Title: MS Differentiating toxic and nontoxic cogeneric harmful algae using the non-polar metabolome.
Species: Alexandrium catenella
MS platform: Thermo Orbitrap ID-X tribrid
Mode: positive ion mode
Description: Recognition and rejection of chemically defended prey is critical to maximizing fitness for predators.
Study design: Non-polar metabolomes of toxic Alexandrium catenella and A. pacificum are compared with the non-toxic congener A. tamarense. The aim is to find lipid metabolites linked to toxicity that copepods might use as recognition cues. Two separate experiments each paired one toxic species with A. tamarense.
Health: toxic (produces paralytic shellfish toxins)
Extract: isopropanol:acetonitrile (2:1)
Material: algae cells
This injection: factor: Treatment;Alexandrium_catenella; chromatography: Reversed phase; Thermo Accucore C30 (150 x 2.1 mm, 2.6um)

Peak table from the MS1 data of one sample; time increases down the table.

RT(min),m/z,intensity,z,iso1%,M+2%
7.54,974.875,1.1e6,1,60,-
7.54,886.693,7.6e5,1,63,-
7.54,1868.478,7.3e5,1,63,-
7.54,1846.414,5.2e5,-,-,-
7.54,1819.465,5.1e5,-,-,-
7.54,1797.402,4.6e5,-,-,-
7.55,960.859,2.5e6,1,53,21
7.55,1444.062,2.1e6,1,104,40
7.55,954.755,1.4e6,1,69,-
7.55,1842.463,1.2e6,1,81,-
7.55,1817.455,8.7e5,-,-,-
7.55,1045.805,7.4e5,-,-,-
7.55,895.737,6.8e5,1,68,-
7.55,1770.383,3.9e5,-,-,-
7.56,980.770,2.5e6,1,65,25
7.56,1451.402,1.1e6,-,-,-
7.56,1591.175,9.7e5,1,125,64
7.56,934.844,9.2e5,1,66,-
7.56,1290.406,6.5e5,1,119,105
7.57,795.648,3.6e6,1,52,-
7.57,864.765,3.4e6,1,55,-
7.57,818.724,2.7e6,1,58,18
7.57,1452.403,1.7e6,1,96,74
7.57,846.754,9.9e5,-,-,-
7.57,1538.184,6.8e5,-,-,-
7.57,545.457,6.0e5,-,-,-
7.57,1496.470,5.1e5,-,-,-
7.58,1766.432,3.4e6,-,-,-
7.58,1739.413,2.3e6,1,107,65
7.58,869.723,1.5e6,-,-,-
7.58,1587.350,1.3e6,1,97,52
7.58,495.441,1.3e6,-,-,-
7.58,1713.397,1.3e6,1,100,-
7.58,847.758,9.7e5,-,-,-
7.58,1563.350,9.5e5,1,115,-
7.58,1044.802,7.5e5,-,-,-
7.58,938.781,6.2e5,-,-,-
7.58,1744.368,5.9e5,1,79,-
7.58,1593.310,4.0e5,-,-,-
7.59,896.770,3.5e6,1,65,-
7.59,882.755,1.2e6,1,48,-
7.59,1618.321,1.2e6,1,141,86
7.59,898.749,9.1e5,1,53,-
7.59,595.472,6.2e5,-,-,-
7.59,823.682,4.6e5,-,-,-
7.59,1668.337,3.3e6,1,110,85
7.59,819.648,2.6e6,1,53,-
7.59,1689.397,2.4e6,1,121,107
7.59,1642.321,1.5e6,1,73,49
7.59,1611.351,9.6e5,1,77,-
7.59,861.637,9.5e5,1,65,-
7.59,913.651,7.8e5,-,-,-
7.59,1694.352,7.4e5,1,123,95
7.59,882.738,7.0e5,-,-,-
7.59,1471.081,4.4e5,-,-,-
7.60,752.677,2.3e6,1,40,-
7.60,828.708,1.9e6,1,70,-
7.60,726.661,1.4e6,1,57,-
7.60,802.692,1.2e6,1,61,-
7.60,822.755,6.3e5,-,-,-
7.62,1715.412,1.8e6,1,144,102
7.62,901.748,1.0e6,-,-,-
7.62,1771.387,1.0e6,1,72,-
7.62,900.744,9.1e5,-,-,-
7.62,1720.369,7.2e5,1,128,78
7.62,458.420,6.3e5,-,-,-
7.62,1797.403,5.9e5,1,97,-
7.63,1767.440,2.7e6,-,-,-
7.63,1765.428,2.3e6,-,-,-
7.63,736.718,1.1e6,1,56,-
7.63,894.812,7.9e5,1,56,-
7.64,1791.444,2.4e6,1,133,84
7.64,995.781,1.8e6,-,-,-
7.64,989.836,9.1e5,-,-,-
7.64,1010.818,7.1e5,1,88,-
7.64,990.703,4.1e5,-,-,-
7.65,1893.491,3.7e6,1,141,83
7.65,1817.460,2.7e6,1,120,92
7.65,1843.475,2.6e6,1,94,77
7.65,972.783,2.4e6,-,-,-
7.65,1867.475,2.1e6,1,122,94
7.65,1919.506,1.7e6,1,162,-
7.65,1024.833,1.3e6,1,78,-
7.65,999.821,8.6e5,-,-,-
7.65,1433.142,6.2e5,-,-,-
7.65,1925.466,5.3e5,-,-,-
7.65,913.669,4.3e5,-,-,-
7.66,996.801,3.8e6,1,80,-
7.66,920.771,2.5e6,-,-,-
7.66,898.698,2.0e6,1,46,-
7.66,975.732,1.8e6,-,-,-
7.66,1742.430,1.4e6,-,-,-
7.66,948.801,1.3e6,1,56,-
7.66,1898.446,9.5e5,1,115,-
7.66,1848.430,7.5e5,1,91,-
7.66,823.823,6.9e5,-,-,-
7.66,1822.414,6.2e5,1,152,-
7.66,934.786,5.2e5,-,-,-
7.66,984.802,5.0e5,1,76,-
7.66,930.756,4.4e5,-,-,-
